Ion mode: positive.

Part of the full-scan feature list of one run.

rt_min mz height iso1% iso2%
16.74 545.477 2.3e1 - -
16.74 560.512 2.1e1 - -
16.74 575.547 1.7e1 - -
16.75 610.632 4.9e1 - -
16.75 662.658 4.9e1 - -
16.75 606.607 4.5e1 - -
16.75 636.640 4.4e1 - -
16.75 552.553 4.1e1 - -
16.75 273.176 3.3e1 - -
16.75 694.709 2.3e1 - -
16.75 533.492 1.8e1 - -
16.75 684.662 1.3e1 - -
16.76 594.607 5.0e1 - -
16.76 534.500 2.6e1 - -
16.76 689.662 1.7e1 - -
16.76 170.107 1.7e1 - -
16.76 615.584 1.5e1 - -
16.76 226.957 9.1e0 - -
16.77 608.617 5.0e1 - -
16.77 592.590 4.9e1 - -
16.77 566.585 4.3e1 - -
16.77 624.639 3.2e1 - -
16.77 619.605 3.1e1 - -
16.77 559.507 1.6e1 - -
16.78 581.597 3.3e1 - -
16.78 567.576 3.2e1 - -
16.79 182.197 3.3e1 - -
16.79 102.094 1.6e1 - -
16.79 112.019 1.5e1 - -
16.79 301.162 1.3e1 - -
16.79 758.732 1.1e1 - -
16.79 543.124 9.1e0 - -
16.79 803.559 8.1e0 - -
16.79 607.602 3.2e1 - -
16.79 678.672 2.8e1 - -
16.79 643.601 1.9e1 - -
16.79 730.724 1.8e1 - -
16.79 518.469 1.7e1 - -
16.80 659.630 2.5e1 - -
16.80 541.133 2.1e1 - -
16.80 496.509 1.7e1 - -
16.80 669.626 1.5e1 - -
16.80 279.170 1.3e1 - -
16.81 550.546 3.7e1 - -
16.81 406.335 2.5e1 - -
16.81 671.632 1.5e1 - -
16.81 105.961 1.4e1 - -
16.82 173.082 1.0e1 - -
16.83 566.574 4.9e1 - -
16.83 636.650 4.8e1 - -
16.83 590.576 4.1e1 - -
16.83 648.638 4.0e1 - -
16.83 644.615 3.2e1 - -
16.83 570.487 2.0e1 - -
16.83 583.600 1.8e1 - -
16.83 124.094 1.1e1 - -
16.84 538.537 3.5e1 - -
16.84 552.571 3.0e1 - -
16.84 625.659 2.0e1 - -
16.84 673.669 1.4e1 - -
16.84 723.683 1.4e1 - -
16.84 482.475 1.2e1 - -
16.84 105.963 1.2e1 - -
16.84 185.122 8.1e0 - -
16.84 579.575 3.0e1 - -
16.84 498.510 2.4e1 - -
16.84 539.553 2.3e1 - -
16.84 129.992 1.5e1 - -
16.84 514.541 1.1e1 - -
16.84 257.143 1.0e1 - -
16.85 634.637 5.2e1 - -
16.85 536.514 2.9e1 - -
16.85 575.551 2.6e1 - -
16.85 671.646 1.8e1 - -
16.85 719.701 1.3e1 - -
16.85 715.219 8.1e0 - -
16.86 580.589 5.6e1 - -
16.86 648.650 4.2e1 - -
16.86 621.608 3.9e1 - -
16.86 103.961 2.1e1 - -
16.86 691.703 2.0e1 - -
16.86 698.667 1.2e1 - -
16.86 575.415 9.4e0 - -
16.87 603.573 3.3e1 - -
16.87 554.587 3.2e1 - -
16.87 637.652 2.8e1 - -
16.87 716.719 1.8e1 - -
16.87 243.898 1.0e1 - -
16.88 608.626 5.2e1 - -
16.88 604.588 5.0e1 - -
16.88 605.578 4.7e1 - -
16.88 602.577 3.9e1 - -
16.88 616.585 3.7e1 - -
16.88 146.990 3.2e1 - -
16.88 638.662 3.0e1 - -
16.88 688.672 2.9e1 65 -
16.88 494.484 1.8e1 50 -
16.88 691.686 1.7e1 - -
16.88 480.464 1.0e1 - -
16.89 622.625 5.0e1 - -
16.89 596.622 4.7e1 - -
16.89 273.179 3.4e1 - -
16.89 581.586 3.1e1 - -
16.89 628.594 2.3e1 - -
16.89 493.456 1.2e1 - -
16.89 492.464 9.4e0 - -
16.90 606.610 5.1e1 - -
16.90 182.197 3.5e1 - -
16.90 623.641 3.2e1 - -
16.90 525.515 2.1e1 - -
16.90 105.957 8.9e0 - -
16.90 582.605 4.6e1 - -
16.90 662.668 4.1e1 - -
16.90 674.660 3.0e1 - -
16.90 537.518 2.4e1 - -
16.90 561.524 2.2e1 - -
16.90 487.381 2.0e1 - -
16.91 624.642 5.2e1 - -
16.91 576.563 4.6e1 - -
16.91 635.636 3.4e1 - -
16.91 674.668 3.3e1 - -
16.91 575.536 2.3e1 - -
16.91 718.735 2.1e1 - -
16.91 559.505 2.0e1 - -
16.91 637.641 2.0e1 - -
16.91 518.476 1.1e1 - -
16.92 592.582 5.1e1 - -
16.92 391.304 4.8e1 - -
16.92 630.598 2.7e1 - -
16.92 548.535 2.6e1 - -
16.92 591.570 2.6e1 - -
16.92 645.625 2.2e1 - -
16.92 546.510 2.1e1 - -
16.92 703.702 1.8e1 - -
16.92 215.135 1.7e1 - -
16.92 170.103 1.5e1 - -
16.93 564.558 3.9e1 - -
16.93 593.582 3.5e1 - -
16.93 574.527 2.6e1 - -
16.93 587.539 2.0e1 - -
16.93 523.512 1.7e1 - -
16.93 543.462 1.1e1 - -
16.94 642.591 2.3e1 - -
16.94 510.509 2.2e1 - -
16.94 651.682 2.2e1 - -
16.94 705.688 1.2e1 - -
16.95 566.580 5.3e1 - -
16.95 570.587 1.8e1 - -
16.95 657.604 2.6e1 - -
16.95 582.611 2.6e1 - -
16.96 526.544 2.2e1 - -
16.97 431.333 3.0e1 - -
16.97 659.616 1.6e1 - -
16.98 384.356 5.2e1 - -
16.98 376.335 5.2e1 - -
16.98 249.179 4.5e1 - -
16.98 212.207 4.3e1 - -
16.98 254.257 4.3e1 - -
16.98 296.306 2.6e1 - -
16.98 625.543 1.7e1 - -
16.98 547.517 1.4e1 - -
16.98 109.106 1.3e1 - -
16.99 282.293 4.4e1 - -
16.99 342.067 2.2e1 - -
16.99 366.354 1.9e1 - -
16.99 170.159 1.5e1 - -
17.00 650.661 5.4e1 - -
17.00 408.329 4.8e1 - -
17.00 336.339 3.9e1 - -
17.00 390.314 3.3e1 - -
17.00 209.163 3.1e1 - -
17.00 248.172 3.0e1 - -
17.00 590.563 2.6e1 - -
17.00 323.332 2.5e1 - -
17.00 596.497 8.1e0 - -
17.01 650.672 5.7e1 - -
17.01 211.175 4.9e1 - -
17.01 175.152 3.9e1 - -
17.01 730.730 1.7e1 - -
17.01 199.190 9.2e0 - -
17.01 211.180 4.8e1 - -
17.01 208.181 1.9e1 - -
17.01 341.929 1.8e1 - -
17.01 147.941 1.1e1 - -
17.02 539.552 1.3e1 - -
17.03 273.181 4.0e1 - -
17.03 704.698 1.7e1 - -
17.04 391.296 4.3e1 - -
17.04 643.608 2.2e1 - -
17.04 111.024 1.1e1 - -
17.05 620.619 5.2e1 - -
17.05 606.597 5.1e1 - -
17.05 588.569 3.9e1 - -
17.05 607.593 3.6e1 - -
17.05 589.557 2.9e1 - -
17.05 600.539 2.7e1 - -
17.06 413.279 4.3e1 - -
17.06 182.201 3.6e1 - -
17.06 647.617 2.3e1 - -
17.06 599.552 2.1e1 - -
17.06 514.532 1.2e1 - -
17.06 411.353 9.1e0 - -
17.06 552.561 5.4e1 - -
17.06 624.652 4.9e1 - -
17.06 536.521 3.5e1 - -
17.06 672.634 3.2e1 - -
17.06 631.605 3.1e1 - -
17.06 129.997 1.8e1 - -
17.06 731.685 1.7e1 - -
17.07 676.676 5.5e1 - -
17.07 368.399 5.5e1 - -
17.07 586.538 2.9e1 - -
17.07 419.331 2.8e1 - -
17.07 546.516 2.7e1 - -
17.07 730.738 2.2e1 - -
17.08 604.584 5.7e1 - -
17.08 596.617 5.3e1 - -
17.08 566.578 5.0e1 - -
17.08 661.653 3.0e1 - -
17.08 569.590 2.5e1 - -
17.08 698.671 2.4e1 - -
17.09 709.524 4.3e1 - -
17.09 146.988 4.2e1 - -
17.09 644.608 4.1e1 - -
17.09 666.690 3.8e1 - -
17.09 548.529 3.8e1 - -
17.10 678.676 4.8e1 - -
17.10 554.573 4.7e1 - -
17.10 273.175 4.3e1 - -
17.10 628.589 3.4e1 - -
17.10 700.676 3.2e1 - -
17.10 656.629 3.0e1 - -
17.10 600.566 2.3e1 - -
17.10 495.475 1.5e1 - -
17.10 149.027 1.2e1 - -
17.11 506.473 1.7e1 - -
17.12 550.549 5.2e1 - -
17.12 664.675 4.8e1 - -
17.12 743.509 3.6e1 - -
17.12 537.522 2.9e1 - -
17.12 535.505 2.7e1 - -
17.12 449.386 1.1e1 - -
17.12 562.546 4.5e1 - -
17.12 595.608 4.0e1 - -
17.12 659.631 3.6e1 - -
17.12 487.383 2.6e1 - -
17.12 215.134 1.8e1 - -
17.13 692.703 4.3e1 - -
17.13 647.639 3.5e1 - -
17.13 684.211 3.3e1 - -
17.13 685.225 3.0e1 - -
17.13 683.631 2.0e1 - -
17.14 630.605 5.3e1 - -
17.14 605.589 4.5e1 - -
17.14 581.587 4.4e1 - -
17.14 536.531 4.3e1 - -
17.14 559.502 2.5e1 - -
17.14 523.517 2.3e1 - -
17.14 679.702 2.3e1 - -
17.14 726.687 1.9e1 - -
17.14 102.097 1.5e1 - -
17.15 635.634 3.3e1 - -
17.15 687.666 2.0e1 - -
17.15 685.657 1.5e1 - -
17.15 700.216 1.4e1 - -
17.16 610.633 5.6e1 - -
17.16 633.611 4.6e1 - -
17.16 617.583 3.6e1 - -
17.16 534.505 2.9e1 - -
17.16 551.536 2.8e1 - -
17.16 573.525 2.2e1 - -
17.16 544.511 1.3e1 - -
17.16 478.435 9.1e0 - -
17.17 576.559 5.5e1 - -
17.17 526.434 2.8e1 - -
17.17 706.736 2.4e1 - -
17.17 687.650 1.8e1 - -
17.17 607.597 4.8e1 - -
17.17 649.643 4.7e1 - -
17.17 645.630 3.4e1 - -
17.17 589.559 3.3e1 - -
17.17 265.973 3.0e1 - -
17.17 539.534 2.9e1 - -
17.17 496.498 2.8e1 - -
17.17 570.599 2.8e1 - -
17.17 537.520 2.6e1 - -
17.17 701.697 2.5e1 - -
17.17 751.757 1.4e1 - -
17.17 497.494 1.3e1 - -
17.17 149.935 9.8e0 - -
17.18 631.598 3.4e1 - -
17.18 487.378 2.8e1 - -
17.18 549.527 2.8e1 - -
17.19 617.590 4.6e1 - -
17.19 663.667 4.4e1 - -
17.19 623.636 4.3e1 - -
17.19 670.636 4.2e1 56 -
17.19 524.520 4.1e1 - -
17.19 565.553 4.0e1 - -
17.19 567.569 3.8e1 - -
17.19 560.517 3.3e1 - -
17.19 545.487 2.7e1 - -
17.19 611.634 2.7e1 - -
17.19 229.146 2.3e1 - -
17.19 532.500 2.1e1 - -
17.19 519.469 2.1e1 - -
17.19 136.030 8.4e0 - -
17.20 563.539 4.5e1 - -
17.20 588.559 4.3e1 - -
17.20 550.550 4.2e1 - -
17.20 579.579 4.2e1 - -
17.20 621.625 4.1e1 - -
17.20 575.418 2.9e1 - -
17.20 641.593 2.3e1 - -
17.21 577.554 3.6e1 - -
17.21 533.500 2.5e1 - -
17.21 583.606 2.4e1 - -
17.21 503.437 1.5e1 - -
17.21 250.181 1.2e1 - -
17.22 609.613 4.9e1 - -
17.22 688.669 4.3e1 - -
17.22 540.558 4.2e1 - -
17.22 562.535 4.1e1 - -
17.22 498.517 2.6e1 - -
17.23 564.560 5.1e1 - -
17.23 553.556 3.2e1 - -
17.23 714.708 3.1e1 - -
17.23 573.517 2.9e1 - -
17.23 683.628 1.6e1 - -
17.23 443.346 3.8e1 - -
17.23 509.489 2.4e1 - -
17.23 530.479 1.6e1 - -
17.24 602.573 5.0e1 - -
17.24 605.594 4.6e1 - -
17.24 623.621 4.3e1 - -
17.24 524.528 3.5e1 - -
17.24 643.606 3.4e1 - -
17.24 560.524 3.3e1 - -
17.24 698.685 2.7e1 - -
17.24 728.694 2.3e1 - -
17.25 568.587 5.5e1 - -
17.25 659.629 4.1e1 - -
17.25 631.609 3.3e1 - -
17.25 720.715 3.3e1 - -
17.25 587.526 3.2e1 - -
17.25 391.297 3.0e1 - -
17.25 687.663 2.7e1 - -
17.25 745.719 1.7e1 - -
17.25 764.554 1.5e1 - -
17.25 483.457 1.1e1 - -
17.25 136.025 8.3e0 - -
17.26 662.661 5.6e1 - -
17.26 651.645 3.9e1 - -
17.26 399.324 3.5e1 - -
17.26 273.183 3.2e1 - -
17.26 613.554 2.9e1 - -
17.26 546.518 2.8e1 - -
17.26 518.478 2.0e1 - -
17.26 406.335 1.5e1 - -
17.26 170.101 1.0e1 - -
17.27 565.563 3.6e1 - -
17.27 732.734 2.7e1 - -
17.27 655.612 2.5e1 - -
17.27 215.130 2.2e1 - -
17.27 478.449 1.3e1 - -
17.28 588.546 4.5e1 - -
17.28 658.633 4.5e1 - -
17.28 630.606 4.1e1 - -
17.28 603.580 3.8e1 - -
17.28 149.028 1.3e1 - -
17.28 609.620 4.9e1 - -
17.28 692.687 4.2e1 - -
17.28 672.658 3.9e1 - -
17.28 629.587 3.4e1 - -
17.28 657.620 3.3e1 - -
17.28 129.997 2.3e1 - -
17.28 733.728 2.3e1 - -
17.28 527.438 2.0e1 - -
17.28 735.709 1.8e1 - -
17.28 259.159 1.7e1 - -
17.28 621.477 1.7e1 - -
17.28 517.455 1.6e1 - -
17.28 770.731 1.6e1 - -
17.29 593.584 5.3e1 - -
17.29 600.557 3.1e1 - -
17.29 589.545 2.9e1 - -
17.29 103.965 2.5e1 - -
17.29 484.489 1.8e1 - -
17.30 617.591 4.1e1 - -
17.30 487.379 3.4e1 - -
17.30 553.560 2.7e1 - -
17.30 679.695 2.5e1 - -
17.30 555.588 2.2e1 - -
17.30 759.755 1.3e1 - -
17.31 540.557 5.0e1 - -
17.31 633.615 4.9e1 - -
17.31 644.621 4.5e1 - -
17.31 690.688 3.9e1 - -
17.31 534.521 3.1e1 - -
17.31 102.093 2.5e1 - -
